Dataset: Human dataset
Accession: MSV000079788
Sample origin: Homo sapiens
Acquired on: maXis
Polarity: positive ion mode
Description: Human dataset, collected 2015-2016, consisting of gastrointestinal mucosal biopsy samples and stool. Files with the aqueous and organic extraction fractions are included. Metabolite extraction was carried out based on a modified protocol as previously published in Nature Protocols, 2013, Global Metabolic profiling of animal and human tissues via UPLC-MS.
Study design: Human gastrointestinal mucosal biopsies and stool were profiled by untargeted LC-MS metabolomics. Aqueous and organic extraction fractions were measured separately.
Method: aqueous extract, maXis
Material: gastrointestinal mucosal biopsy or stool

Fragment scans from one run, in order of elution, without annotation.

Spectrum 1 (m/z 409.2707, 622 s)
         m/z    intensity
     94.9869            5
     95.0858            5
     97.9685           19
     99.9616            6
    102.0512            5
    109.1008            5
    112.9993          100
    115.9602            6
    127.9900           13
    131.0130            5
    132.9083            6
    139.0130            5
    139.9991            5
    141.9572           13
    145.0609            5
    154.9637            5
    165.7969            5
    167.9874            5
    169.0260           73
    170.0021            5
    170.0354            7
    184.0200            7
    184.0728            6
    184.8944            5
    185.0140            7
    185.9934            6
    188.0116           10
    200.0762            5
    201.0897            5
    212.0528            7
    254.8964            5
    256.2717            5
    262.1185            6
    268.1647            5
    273.1058            5
    282.1255            5

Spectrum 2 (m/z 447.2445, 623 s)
         m/z    intensity
     94.9869            8
    105.0693            9
    109.1020            9
    113.0012           36
    113.9434            9
    114.0962            9
    121.1081            9
    134.9787           16
    135.1126           13
    151.1422            9
    155.1468           10
    162.9350           10
    169.0253           80
    176.8956            8
    184.0194            9
    184.7998            9
    191.1057            8
    195.9142            8
    201.0897            8
    209.0224            9
    247.2515            8
    265.2495           11
    308.1012            8
    312.9772           11
    313.2719           13
    314.2743            8
    315.3272            9
    318.0368           11
    318.8385            9
    321.8020            8
    323.9272            8
    339.2878          100
    340.0103            8
    367.0867            8
    371.9717            8
    447.2489           17

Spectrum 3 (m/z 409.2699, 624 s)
         m/z    intensity
     74.8853            5
     94.9874            9
     97.1017            6
     97.9678           12
     99.9636            4
    101.9629            6
    112.9996          100
    113.9759            5
    116.9600            7
    124.9952            4
    127.9871            5
    133.9669            4
    135.9992            5
    139.0163            7
    141.9599           12
    142.0079            4
    153.0052            5
    162.9427            4
    169.0254           90
    170.0012           12
    170.0284            8
    170.9763            4
    171.0244            4
    173.9969            4
    180.0265            4
    181.0200            4
    184.0737            7
    200.9939            5
    201.9935            4
    202.0290            9
    204.1570            5
    220.9508            5
    263.0979            4
    268.0183            4
    283.1302            4
    300.1526            6

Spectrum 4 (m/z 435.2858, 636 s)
         m/z    intensity
    109.0995            4
    112.9997           69
    115.0047            4
    139.0169           10
    155.0128            6
    169.0258          100
    170.0300            8

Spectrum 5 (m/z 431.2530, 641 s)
         m/z    intensity
     94.9869            9
     99.0811           10
    108.0424            8
    113.0001           47
    125.0019            9
    134.9788           13
    135.1128            9
    140.9651           12
    140.9840            8
    153.9360            9
    169.0259          100
    176.9591           10
    181.1511            8
    187.0332           10
    191.0040            8
    191.0233            9
    204.9899            8
    208.0465           11
    212.0567            8
    226.8848           13
    231.1685           10
    238.0034           12
    254.0523           10
    271.9934           10
    272.8464            9
    281.0568            9
    293.9822            9
    313.2516            8
    315.0802           10
    330.8469           10
    337.2158            9
    341.2357            8
    347.8921            9
    361.7947           10
    409.5015           10
    431.2535           17

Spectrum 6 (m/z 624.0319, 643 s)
         m/z    intensity
    393.9697            4
    455.9854            4
    477.9885            6
    540.0051           11
    558.0164            4
    622.0291          100

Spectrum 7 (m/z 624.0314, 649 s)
         m/z    intensity
    477.9890            6
    540.0044           14
    558.0165            6
    622.0286          100

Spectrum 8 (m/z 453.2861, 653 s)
         m/z    intensity
    109.0990            5
    112.9982           69
    169.0231          100
    170.0251            8
    187.0333            8
    285.2746            7
    339.2838           17
    340.2859            5
    341.2987           81
    342.3019           18
    343.3057            7

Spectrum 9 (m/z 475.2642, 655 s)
         m/z    intensity
     95.0810            3
    109.0983            4
    121.0978            4
    123.1134            6
    127.1452            4
    134.9775           41
    152.9858            5
    173.1274            4
    173.9969            4
    176.9886            9
    209.0110           12
    253.0856            4
    261.0980            3
    263.2286            3
    303.1817            4
    319.8521            3
    320.1649            4
    337.0670            4
    339.2762           12
    341.2947           44
    342.2941           15
    343.1841            9
    343.2984            6
    344.1798            4
    347.2776            4
    361.1966            4
    365.0199            4
    367.1861            3
    367.3185            5
    379.2621            4
    381.2837           11
    382.2906            4
    443.2457            5
    457.2548            4
    473.2528            7
    475.2649          100

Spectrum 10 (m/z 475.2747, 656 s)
         m/z    intensity
     51.9675            3
     88.0522            3
    107.0889            3
    109.0998            7
    129.0647            3
    134.9800           34
    135.0024            4
    135.9898            5
    152.1468            3
    157.0975            4
    181.0504            3
    201.0737            3
    209.0153           19
    267.2590            5
    268.2761            4
    269.2244            6
    281.2352            3
    285.3123            3
    303.2813            3
    308.8174            3
    339.2802            7
    341.3011           65
    341.9488            4
    342.3030           13
    343.1863            4
    344.3150            4
    363.1915            4
    363.2762            6
    365.3107            5
    381.2919           12
    443.2408            3
    444.2504            4
    455.2472            3
    457.2608            8
    473.2597           13
    475.2736          100

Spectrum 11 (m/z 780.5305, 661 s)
         m/z    intensity
    110.0666            6
    129.0985            9
    130.0605            6
    146.9778           48
    159.0846            6
    160.0740            6
    184.0684          100
    185.0737            6
    215.1279            6
    226.1402            7
    240.1181            6
    269.1616            6
    341.2950            8
    359.1477            8
    379.2474            7
    426.2725            6
    453.2302            7
    465.2167           11
    479.2325            6
    497.2460           33
    498.2514           15
    500.3068            6
    520.1810            6
    575.4863           12
    576.4861            7
    577.5009            8
    578.5084            9
    597.4692           21
    598.4747            9
    599.4785           17
    600.4901            9
    721.4656           26
    722.4631            7
    723.4799           14
    724.4728            8
    780.5278           24

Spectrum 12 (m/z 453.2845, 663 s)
         m/z    intensity
    109.0978            5
    112.9972           45
    169.0217          100
    170.0250            6
    187.0302           10
    267.2594            4
    339.2802            7
    341.2960           68
    342.2987           16

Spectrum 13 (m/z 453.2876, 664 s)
         m/z    intensity
    112.9977           61
    169.0228          100
    170.0260            4
    187.0336           10
    285.2713            4
    339.2825           18
    340.2853            5
    341.2977           94
    342.3010           26

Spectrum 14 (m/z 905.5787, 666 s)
         m/z    intensity
    101.0691            6
    110.0762            6
    120.0795           12
    132.0770            6
    136.0744           10
    139.0826            8
    146.1731            6
    169.0248          100
    170.0270           16
    185.1295            6
    187.0315            8
    207.1145            7
    213.1627            7
    229.1798            6
    236.1076            6
    244.1613            6
    263.1007            8
    267.2656           10
    275.2042            6
    312.9016            6
    315.2760            6
    339.2858           27
    341.3030           77
    342.3067           12
    433.2701            6
    435.2816           33
    436.2796           16
    447.2079            7
    470.2503            6
    473.2605            8
    475.2727           10
    563.2981            6
    570.1031            6
    635.0154            6
    640.1099            6
    757.3705            6

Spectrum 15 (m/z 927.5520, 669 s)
         m/z    intensity
    109.0989            7
    120.0776            7
    121.0838            7
    129.1043            7
    134.9772           11
    140.0649           11
    159.0887            9
    162.0757            7
    166.0552            8
    167.0993            9
    168.0624            7
    169.0222           11
    172.0693            7
    182.0774            6
    204.0843            9
    207.1178            6
    227.1582            7
    274.0940            6
    322.2423            7
    324.1434            7
    342.2218            6
    351.9472            8
    382.2794            6
    473.2549           30
    474.2577            7
    475.1772            6
    475.2706          100
    476.2738           47
    477.2753           10
    495.2283            7
    546.6542            7
    555.1667            6
    597.1679            8
    600.9787            8
    903.3584            6
    925.5227            8

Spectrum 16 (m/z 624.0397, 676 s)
         m/z    intensity
    475.9986            4
    477.9935            6
    540.0112           10
    558.0217            5
    622.0355          100

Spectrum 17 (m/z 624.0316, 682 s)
         m/z    intensity
    393.9697            4
    475.9937            5
    477.9888            5
    540.0050           14
    558.0154            5
    622.0297          100

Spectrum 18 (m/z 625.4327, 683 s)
         m/z    intensity
    393.9726            5
    413.9806            5
    415.9744            5
    477.9897            8
    540.0063           18
    541.0089            5
    558.0178            6
    622.0283          100
    623.0298           38

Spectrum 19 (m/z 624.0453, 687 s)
         m/z    intensity
    477.9999            5
    540.0180           15
    558.0275            4
    622.0427          100

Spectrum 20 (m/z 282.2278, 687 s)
         m/z    intensity
     87.1154           10
    102.0897           11
    106.0680           11
    107.0883            9
    111.1204           10
    113.9545            9
    115.9666            9
    126.0961           10
    134.0994          100
    135.1049            9
    136.1089            9
    139.1146           17
    149.0253           16
    150.0308           17
    150.9868           10
    156.8909           10
    167.1420            9
    169.0919           10
    170.1001           11
    178.1737            9
    179.1780           10
    196.0689           10
    202.8769            9
    210.1363           12
    211.1405           16
    213.9037            9
    228.9035            9
    230.8756           15
    231.8997            9
    231.9935            9
    238.1743           10
    242.2008            9
    243.8960            9
    249.8772           10
    261.9024           10
    282.2278           84

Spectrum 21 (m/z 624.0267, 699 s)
         m/z    intensity
    477.9839            6
    540.0007           15
    558.0099            6
    622.0240          100

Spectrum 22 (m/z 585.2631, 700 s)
         m/z    intensity
    147.0801            4
    256.1200            4
    299.1355          100
    299.1862            6
    299.8159            4
    300.1382           25
    301.1429            5
    398.3603            5
    558.0080            5

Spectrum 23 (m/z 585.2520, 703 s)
         m/z    intensity
    140.1107            4
    159.0718            5
    172.8901            4
    192.1297            4
    210.9786            4
    234.9861            4
    249.1208            4
    286.1244            9
    299.1313          100
    299.1825            5
    300.1331           14
    301.1382            5
    301.3511            4
    398.3525            6
    455.9775            4
    475.9805            5
    557.9858            5

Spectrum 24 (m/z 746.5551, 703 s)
         m/z    intensity
     44.9648            5
     64.9469            6
    120.0547            6
    124.9950            5
    132.0857            6
    137.1245            5
    158.9565            5
    184.0676          100
    185.0710            8
    197.1659            6
    222.0840            5
    227.0885            5
    229.9702            6
    252.1261            5
    286.9652            5
    308.9939            5
    314.8073            5
    316.1525            5
    321.2768            9
    325.1521            5
    355.1127            5
    361.1729            5
    415.0605            5
    491.2571            5
    496.1756            5
    540.8093            5
    540.8416            5
    566.3291            5
    601.1636            5
    603.5098           11
    604.5105            6
    605.5331           26
    606.5418            8
    624.9541            5
    683.4868            7
    744.5629            5

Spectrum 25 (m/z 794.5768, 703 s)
         m/z    intensity
    110.0697           11
    120.0787            7
    124.9986            7
    129.0984            7
    155.0883            8
    165.0665            9
    166.0512            7
    180.1658            7
    181.1035            8
    184.0674          100
    185.0112            7
    185.0674           10
    210.1508            8
    217.1001            7
    264.2626           12
    270.9349            7
    306.1562            7
    317.1535            7
    326.9776            8
    341.2952            9
    355.1726            8
    361.2736           12
    425.3079            7
    427.1834            7
    444.9232            7
    476.2310            7
    489.2279            8
    503.2512            8
    520.7516            7
    605.5230           11
    606.5349           14
    607.5496            9
    615.3115            9
    692.7926            7
    719.3410            9
    764.9062            8

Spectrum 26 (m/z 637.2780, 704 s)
         m/z    intensity
    136.0842            5
    141.0705            5
    147.1089            5
    148.1091            5
    164.0138            4
    165.1026            4
    191.0405            5
    199.0574            5
    209.9867            4
    239.0369           10
    295.0978            5
    327.8617            5
    333.1522            4
    336.1649            6
    337.0087           36
    338.0139            5
    355.0294            4
    358.3255            4
    384.2013            5
    392.0332            4
    393.0700           22
    394.0733            9
    395.0775            4
    469.0979           12
    470.0910            5
    504.3199            4
    525.1581           34
    526.1610           17
    544.0562            5
    567.4623            5
    581.2204          100
    582.2276           29
    582.2823            6
    583.2227           11
    583.2590            6
    637.2780           33

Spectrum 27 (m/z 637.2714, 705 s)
         m/z    intensity
    147.1093            9
    239.0336            9
    260.9789            5
    295.0932            5
    337.0064           49
    338.0056            6
    339.0135            4
    393.0658           61
    394.0684            6
    469.0981            7
    470.0990            5
    525.1502           51
    526.1543           24
    527.1569            4
    581.2125          100
    582.2142           56
    583.2180            9
    637.2723           43

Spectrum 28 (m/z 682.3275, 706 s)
         m/z    intensity
     96.0643           11
    109.0642           11
    147.1040           11
    152.0450           11
    170.9833           13
    184.0617           21
    185.0041           11
    201.1163           11
    226.1106           11
    265.2525           11
    282.8785           12
    294.1106           11
    295.0983           11
    295.1547           11
    306.2568           14
    327.2164           12
    327.3185           12
    337.0091           21
    337.1588           14
    384.1776           12
    393.0623           28
    394.0767           12
    489.2034           14
    495.2316           13
    525.1618           13
    581.2121          100
    582.2144           52
    583.2222           18
    584.2252           12
    593.1105           11
    628.7963           11
    635.6786           11
    637.2694           86
    638.2733           39
    638.3777           11
    639.2771           46

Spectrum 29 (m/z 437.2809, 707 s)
         m/z    intensity
     94.9847           10
     95.0795            6
     97.0971            8
     97.9652            5
     98.9776            5
    109.0938            7
    112.9942           93
    126.9997            4
    139.0090            5
    140.9539            5
    169.0177          100
    170.0202            5
    171.0244           13
    214.0547            4
    219.0890            4

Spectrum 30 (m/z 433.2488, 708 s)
         m/z    intensity
     89.0964            9
     94.9858            7
     95.0821            9
     95.9673            7
    104.1029            7
    105.0604            7
    112.9939           94
    117.9512            7
    127.9850            7
    139.0104           10
    140.9917            7
    157.9625            8
    161.1247            8
    163.0138           10
    169.0174          100
    170.0236            7
    170.9970            8
    174.9866            7
    179.0141            7
    183.0337            6
    187.0246            7
    190.9925            8
    193.1799            6
    198.0701            9
    201.1594            6
    209.0157            7
    220.9376            7
    225.0248            8
    239.8851            8
    244.0749            7
    265.0949            6
    267.0923            6
    305.2744            8
    339.2031            7
    377.0979            7
    399.2819            7
